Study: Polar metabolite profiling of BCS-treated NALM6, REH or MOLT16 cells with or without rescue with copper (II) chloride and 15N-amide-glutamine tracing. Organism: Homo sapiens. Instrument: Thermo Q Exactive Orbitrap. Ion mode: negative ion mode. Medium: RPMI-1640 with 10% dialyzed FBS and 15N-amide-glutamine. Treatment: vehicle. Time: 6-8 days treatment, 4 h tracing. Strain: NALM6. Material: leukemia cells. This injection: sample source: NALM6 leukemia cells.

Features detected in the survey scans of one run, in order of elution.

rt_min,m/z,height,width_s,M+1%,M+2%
9.45,175.039,1.8e6,10,-,-
9.45,175.003,8.4e5,9,-,-
9.47,88.012,4.9e5,6,-,-
9.47,277.943,1.8e5,4,-,-
9.50,571.055,1.8e5,10,-,-
9.50,423.079,1.6e5,4,-,-
9.50,308.982,1.4e5,4,-,-
9.52,71.014,2.0e6,6,-,-
9.52,161.047,6.6e5,10,-,-
9.52,174.998,5.6e5,7,-,-
9.52,72.993,3.4e5,9,-,-
9.52,140.985,3.4e5,12,-,-
9.52,292.068,2.9e5,9,5,-
9.52,394.063,2.4e5,4,-,-
9.52,350.048,2.3e5,4,-,-
9.54,100.041,6.6e5,10,-,-
9.54,130.016,6.4e5,9,-,-
9.54,91.022,4.0e5,4,-,-
9.54,116.037,3.2e5,9,-,-
9.54,129.032,3.0e5,6,-,-
9.54,245.040,2.0e5,4,-,-
9.54,291.072,2.0e5,6,6,8
9.54,144.032,2.0e5,9,-,-
9.54,367.070,1.6e5,4,-,-
9.54,389.034,1.4e5,9,-,-
9.54,235.046,1.3e5,6,-,-
9.57,83.014,8.7e5,12,-,-
9.57,407.013,2.0e5,9,-,-
9.57,309.047,1.4e5,10,-,-
9.59,321.047,8.7e5,11,-,-
9.59,119.037,1.6e6,9,-,-
9.59,305.052,1.5e6,18,-,-
9.59,163.026,1.5e6,10,-,-
9.59,229.977,9.4e5,9,-,-
9.59,218.031,9.2e5,7,-,-
9.59,146.040,6.8e5,4,-,-
9.59,161.010,6.7e5,12,-,-
9.59,86.001,6.1e5,6,-,-
9.59,133.016,4.8e5,12,-,-
9.59,106.997,4.4e5,9,-,-
9.59,95.980,4.2e5,9,-,-
9.59,337.042,4.1e5,9,-,-
9.59,96.978,3.2e5,9,-,-
9.59,88.012,3.0e5,6,-,-
9.59,278.060,3.0e5,9,24,-
9.59,162.042,2.6e5,6,-,-
9.59,131.000,2.6e5,9,-,-
9.59,275.014,2.3e5,24,-,-
9.59,219.052,2.2e5,6,-,-
9.59,141.021,2.1e5,7,-,-
9.59,84.009,1.7e5,6,-,-
9.59,316.036,1.7e5,6,-,-
9.59,112.014,1.6e5,12,-,-
9.62,339.057,8.0e5,9,-,-
9.62,201.022,6.4e5,6,-,-
9.62,358.091,6.3e5,11,19,-
9.62,893.222,5.3e5,7,-,-
9.62,78.959,5.3e5,7,-,-
9.62,247.046,4.8e5,12,-,-
9.62,278.999,4.5e5,5,-,-
9.62,344.060,4.4e5,13,-,-
9.62,168.014,4.3e5,31,-,-
9.62,390.081,4.2e5,10,40,-
9.62,142.016,2.8e5,13,-,-
9.62,265.020,2.5e5,9,-,-
9.62,228.065,1.8e5,7,-,-
9.62,233.031,1.7e5,4,-,-
9.62,355.052,1.5e5,12,-,-
9.62,341.073,1.3e5,16,-,-
9.62,249.062,1.3e5,4,-,-
9.62,379.089,1.2e5,4,-,-
9.62,351.094,1.2e5,15,-,-
9.62,349.019,1.2e5,4,-,-
9.64,102.057,2.5e6,9,-,-
9.64,147.044,1.8e6,9,-,-
9.64,168.044,1.4e6,15,-,-
9.64,104.036,1.3e6,10,-,-
9.64,152.061,1.1e6,10,-,-
9.64,121.031,5.3e5,29,-,-
9.64,122.987,4.8e5,13,-,-
9.64,550.119,4.7e5,6,-,-
9.64,165.021,3.3e5,9,-,-
9.64,280.036,1.9e5,10,-,-
9.64,183.014,1.9e5,6,-,-
9.64,315.081,1.8e5,9,-,-
9.64,688.211,1.5e5,4,17,-
9.66,329.112,1.1e6,7,7,-
9.66,505.145,3.5e5,10,-,-
9.67,74.025,1.8e6,13,-,-
9.67,89.025,1.2e6,15,-,-
9.67,88.988,7.8e5,16,-,-
9.67,168.029,6.8e5,13,-,-
9.67,88.004,6.7e5,15,-,-
9.67,154.016,5.9e5,18,-,-
9.67,152.013,4.5e5,15,-,-
9.67,83.025,3.3e5,21,-,-
9.67,95.962,2.7e5,7,-,-
9.67,172.027,2.3e5,25,-,-
9.67,322.078,1.9e5,6,-,-
9.67,96.009,1.4e5,10,-,-
9.67,91.030,1.2e5,9,-,-
9.69,214.050,2.4e6,15,7,-
9.69,212.076,1.1e6,25,12,-
9.69,103.004,8.6e5,6,-,-
9.69,717.191,4.7e5,7,-,-
9.69,156.014,3.6e5,29,-,-
9.69,396.971,3.0e5,4,-,-
9.69,129.034,2.8e5,12,-,-
9.69,242.081,2.6e5,9,-,-
9.69,276.988,2.3e5,9,-,-
9.69,408.060,2.3e5,14,30,-
9.69,122.026,2.2e5,26,-,-
9.69,229.987,1.9e5,8,-,-
9.69,115.078,1.9e5,25,-,-
9.69,226.019,1.8e5,12,-,-
9.69,287.041,1.8e5,9,-,-
9.69,690.170,1.7e5,3,-,-
9.69,365.995,1.7e5,8,-,-
9.69,321.001,1.5e5,4,-,-
9.69,374.086,1.5e5,15,-,-
9.69,302.052,1.5e5,10,-,-
9.69,394.052,1.4e5,9,-,-
9.69,426.071,1.4e5,4,-,-
9.69,556.106,1.3e5,3,-,-
9.71,255.234,5.7e5,16,-,-
9.71,568.129,1.2e5,15,-,-
9.72,169.993,1.4e6,28,-,-
9.72,213.983,8.1e5,34,-,-
9.72,146.024,6.1e5,6,-,-
9.72,220.148,2.6e5,4,-,-
9.72,229.959,1.9e5,4,-,-
9.72,125.026,1.7e5,13,-,-
9.72,405.068,1.4e5,9,-,-
9.74,277.057,2.4e6,22,-,-
9.74,306.986,1.9e6,7,16,10
9.74,112.990,1.7e6,4,-,-
9.74,374.042,1.5e6,3,-,-
9.74,396.999,1.4e6,4,13,3
9.74,393.049,1.3e6,6,-,-
9.74,391.033,1.2e6,3,14,-
9.74,124.000,1.2e6,9,-,-
9.74,278.999,1.1e6,3,-,-
9.74,317.033,7.9e5,3,-,-
9.74,349.042,7.8e5,3,15,-
9.74,347.043,6.0e5,3,-,-
9.74,573.032,6.0e5,3,26,-
9.74,409.044,5.2e5,3,14,-
9.74,339.960,4.5e5,3,-,-
9.74,390.050,4.4e5,6,4,92
9.74,170.011,4.3e5,6,-,-
9.74,335.043,4.2e5,3,-,-
9.74,390.037,3.4e5,3,-,-
9.74,363.038,3.3e5,6,7,-
9.74,185.988,3.2e5,12,-,-
9.74,128.000,3.1e5,6,-,-
9.74,461.075,3.1e5,6,20,-
9.74,245.031,3.0e5,3,-,-
9.74,349.059,2.9e5,6,-,-
9.74,381.981,2.8e5,3,-,-
9.74,253.003,2.8e5,3,-,-
9.74,365.054,2.6e5,4,-,-
9.74,319.049,2.4e5,6,22,-
9.74,353.009,2.4e5,3,-,-
9.74,295.885,2.3e5,4,-,-
9.74,174.014,2.2e5,4,-,-
9.74,242.177,2.2e5,10,-,-
9.74,238.979,2.0e5,4,-,-
9.74,535.028,1.9e5,10,-,-
9.74,245.063,1.8e5,3,-,-
9.74,93.035,1.7e5,7,-,-
9.74,262.018,1.7e5,11,-,-
9.74,136.035,1.6e5,16,-,-
9.74,245.972,1.6e5,4,-,-
9.74,316.037,1.6e5,4,-,-
9.74,259.046,1.5e5,8,-,-
9.74,234.992,1.5e5,7,-,-
9.74,409.008,1.5e5,3,-,-
9.74,345.028,1.4e5,4,-,-
9.74,346.048,1.4e5,6,-,-
9.74,153.021,1.4e5,6,-,-
9.74,273.007,1.3e5,4,-,-
9.74,278.002,1.3e5,4,-,-
9.74,333.028,1.3e5,4,-,-
9.74,229.036,1.2e5,4,-,-
9.74,297.883,1.2e5,4,-,-
9.74,362.042,1.2e5,6,-,-
9.76,570.998,6.5e5,4,28,-
9.76,174.042,2.4e5,21,-,-
9.76,219.176,1.9e5,15,-,-
9.76,218.036,1.6e5,9,-,-
9.76,166.056,1.5e5,6,-,-
9.76,228.065,1.5e5,4,-,-
9.78,323.063,9.6e5,16,16,-
9.79,261.073,6.5e5,6,-,-
9.79,157.125,3.8e5,28,-,-
9.79,143.109,3.5e5,28,-,-
9.79,300.049,2.4e5,12,-,-
9.79,134.049,2.3e5,12,-,-
9.79,185.113,1.8e5,22,-,-
9.79,171.141,1.7e5,16,-,-
9.79,129.057,1.7e5,22,-,-
9.79,343.092,1.7e5,6,-,-
9.79,137.037,1.6e5,16,-,-
9.79,289.030,1.4e5,4,-,-
9.79,491.130,1.3e5,4,-,-
9.81,112.990,1.5e6,4,-,-
9.81,143.073,1.3e5,13,-,-
9.84,152.990,1.5e6,6,-,-
9.84,175.086,1.4e6,6,-,-
9.84,364.991,1.1e6,3,-,-
9.84,146.060,1.1e6,12,-,-
9.84,146.019,9.3e5,10,-,-
9.84,211.003,8.9e5,4,-,-
9.84,138.988,8.0e5,6,-,-
9.84,88.041,5.5e5,9,-,-
9.84,229.987,5.0e5,4,-,-
9.84,130.016,4.1e5,10,-,-
9.84,109.042,3.9e5,12,-,-
9.84,91.022,3.6e5,13,-,-
9.84,110.993,3.0e5,15,-,-
9.84,122.993,3.0e5,12,-,-
9.84,366.068,2.3e5,28,-,-
9.84,175.001,2.1e5,6,-,-
9.84,172.959,2.1e5,9,-,-
9.84,220.148,2.1e5,4,-,-
9.84,319.048,2.0e5,7,-,-
9.84,130.053,2.0e5,15,-,-
9.84,341.073,1.9e5,4,-,-
9.84,91.030,1.8e5,9,-,-
9.84,265.020,1.7e5,4,-,-
9.84,88.012,1.5e5,6,-,-
9.84,322.079,1.4e5,7,-,-
9.86,80.965,1.2e6,16,-,-
9.86,251.024,9.6e5,3,33,-
9.86,161.011,6.9e5,15,-,-
9.86,88.004,6.6e5,13,-,-
9.86,98.967,4.0e5,13,-,-
9.86,98.025,4.0e5,26,-,-
9.86,81.046,2.5e5,13,-,-
9.86,102.020,2.3e5,10,-,-
9.86,118.053,1.8e5,10,-,-
9.86,82.030,1.4e5,18,-,-
9.86,87.045,1.3e5,10,-,-
9.86,133.029,1.3e5,9,-,-
9.86,101.061,1.2e5,12,-,-
9.89,473.081,1.2e6,7,-,-
9.89,489.076,8.8e5,7,24,-
9.89,181.993,3.2e5,12,-,-
9.89,152.037,3.0e5,28,-,-
9.89,306.077,2.8e5,7,-,-
9.89,261.062,2.3e5,18,-,-
9.89,236.539,2.2e5,11,-,-
9.89,492.079,1.5e5,4,-,-
9.89,197.058,1.5e5,9,-,-
9.89,245.039,1.5e5,7,-,-
9.89,309.061,1.3e5,4,-,-
9.89,294.083,1.3e5,9,-,-
9.89,529.085,1.2e5,3,-,-
9.91,111.010,2.3e6,7,-,-
9.91,89.025,1.8e6,9,-,-
9.91,124.000,1.4e6,6,-,-
9.91,137.042,9.2e5,12,-,-
9.91,71.014,6.2e5,9,-,-
9.91,152.990,5.3e5,4,-,-
9.91,339.959,4.9e5,4,16,4
9.91,114.021,4.8e5,19,-,-
9.91,126.021,4.6e5,10,-,-
9.91,144.032,4.1e5,13,-,-
9.91,274.057,3.4e5,4,-,-
9.91,278.999,3.3e5,4,-,-
9.91,165.021,3.3e5,16,-,-
9.91,392.052,3.1e5,4,-,-
9.91,361.022,3.1e5,4,-,-
9.91,86.025,2.7e5,12,-,-
9.91,175.041,2.2e5,9,-,-
9.91,116.009,2.2e5,9,-,-
9.91,162.042,2.1e5,15,-,-
9.91,461.075,2.0e5,4,-,-
9.91,160.027,1.9e5,12,-,-
9.91,114.058,1.8e5,22,-,-
9.91,108.005,1.7e5,6,-,-
9.91,170.011,1.7e5,6,-,-
9.91,96.009,1.6e5,12,-,-
9.91,185.988,1.5e5,6,-,-
9.91,166.016,1.5e5,15,-,-
9.91,121.042,1.5e5,15,-,-
9.91,252.526,1.5e5,6,-,-
9.91,198.987,1.5e5,12,-,-
9.91,213.079,1.4e5,10,-,-
9.91,362.054,1.4e5,4,-,-
9.91,412.064,1.4e5,4,-,-
9.91,99.020,1.4e5,21,-,-
9.91,381.981,1.4e5,6,-,-
9.91,169.016,1.4e5,6,-,-
9.91,93.035,1.4e5,10,-,-
9.91,199.026,1.4e5,4,-,-
9.91,153.021,1.3e5,7,-,-
9.91,301.046,1.3e5,4,-,-
9.91,166.056,1.3e5,4,-,-
9.91,123.010,1.3e5,16,-,-
9.93,391.033,1.6e6,4,-,-
9.93,307.065,1.5e6,6,-,-
9.93,374.042,1.1e6,4,-,-
9.93,306.986,1.0e6,6,-,-
9.93,320.063,9.7e5,6,16,5
9.93,305.052,7.4e5,6,-,-
9.93,347.039,4.7e5,4,-,-
9.93,390.037,4.6e5,4,-,-
9.93,409.099,3.3e5,5,-,-
9.93,525.038,2.8e5,5,-,-
9.93,335.062,2.8e5,5,11,-
9.93,550.119,2.6e5,6,11,-
9.93,475.066,2.2e5,5,46,66
9.93,335.043,2.1e5,9,-,-
9.93,389.034,1.8e5,5,-,-
9.93,263.041,1.7e5,6,-,-
9.93,364.070,1.3e5,6,-,-
9.94,236.037,1.1e6,9,-,-
9.94,255.234,5.7e5,6,-,-
9.94,686.122,4.9e5,6,27,14
9.94,431.077,4.4e5,5,-,-
9.94,244.035,3.7e5,9,34,-
9.94,291.084,3.1e5,4,5,-
9.94,283.265,2.7e5,6,-,-
9.94,293.176,2.3e5,6,24,-
9.94,374.086,2.3e5,5,24,-
9.94,675.070,2.1e5,4,23,-
9.94,116.037,2.1e5,18,-,-
9.94,717.065,1.9e5,4,-,-
9.94,474.085,1.9e5,7,-,-
9.94,226.084,1.8e5,5,-,-
9.94,286.051,1.7e5,5,-,-
9.94,259.057,1.6e5,3,-,-
9.94,526.040,1.6e5,4,-,-
9.94,217.036,1.5e5,6,-,-
10.01,218.031,1.1e6,4,-,-
10.01,337.042,2.2e5,4,-,-
10.06,220.148,7.4e5,3,-,-
10.06,156.014,3.2e5,12,-,-
10.06,350.976,2.6e5,5,-,-
10.06,351.057,2.4e5,3,-,-
10.06,226.019,2.3e5,4,-,-
10.06,219.176,1.8e5,10,-,-
10.06,86.001,1.7e5,7,-,-
10.06,229.987,1.5e5,4,-,-
10.06,181.993,1.4e5,9,-,-
10.08,198.991,1.7e6,10,-,-
10.08,169.993,1.2e6,10,-,-
10.08,277.057,1.1e6,6,-,-
10.08,143.000,9.0e5,13,-,-
10.08,213.983,8.8e5,7,-,-
10.08,182.011,8.7e5,10,-,-
10.08,275.041,7.2e5,7,-,-
10.08,103.004,6.4e5,7,-,-
10.08,152.990,5.4e5,7,-,-
10.08,154.016,5.4e5,10,-,-
10.08,274.057,4.6e5,7,-,-
10.08,168.014,4.5e5,9,-,-
10.08,320.063,4.1e5,7,-,-
10.08,323.062,3.4e5,3,-,-
10.08,157.125,3.4e5,12,-,-
10.08,409.098,3.1e5,3,-,-
10.08,405.029,3.1e5,8,-,-
10.08,72.993,3.0e5,6,-,-
10.08,143.109,2.7e5,12,-,-
10.08,392.053,2.6e5,7,-,-
10.08,382.080,2.1e5,7,-,-
10.08,213.003,2.1e5,7,-,-
10.08,293.176,2.0e5,6,-,-
10.08,283.265,2.0e5,9,-,-
10.08,289.021,1.8e5,7,8,-
10.08,115.078,1.7e5,15,-,-
10.08,110.993,1.7e5,12,-,-
10.08,249.062,1.6e5,7,-,-
10.08,166.016,1.6e5,6,-,-
10.08,185.113,1.5e5,9,-,-
10.08,406.032,1.5e5,7,-,-
10.08,108.005,1.4e5,9,-,-
10.08,111.022,1.3e5,6,-,-
10.08,396.971,1.3e5,6,-,-
10.10,335.043,2.1e5,7,-,-
10.10,324.026,1.5e5,8,-,-
10.10,232.047,1.2e5,6,-,-
10.11,83.014,1.9e6,6,-,-
10.11,218.031,1.6e6,6,-,-
10.11,119.037,1.3e6,6,-,-
10.11,96.970,1.2e6,6,-,-
10.11,128.001,7.5e5,6,-,-
10.11,131.000,7.4e5,6,-,-
10.11,207.016,6.7e5,6,-,-
10.11,161.011,5.8e5,6,-,-
10.11,337.042,5.1e5,3,11,-
10.11,191.012,5.0e5,4,-,-
10.11,110.026,4.4e5,7,-,-
10.11,244.060,4.2e5,6,-,-
10.11,319.031,3.8e5,6,-,-
10.11,133.016,3.1e5,6,-,-
10.11,190.950,3.0e5,4,-,-
10.11,355.052,3.0e5,3,-,-
10.11,165.021,2.9e5,7,-,-
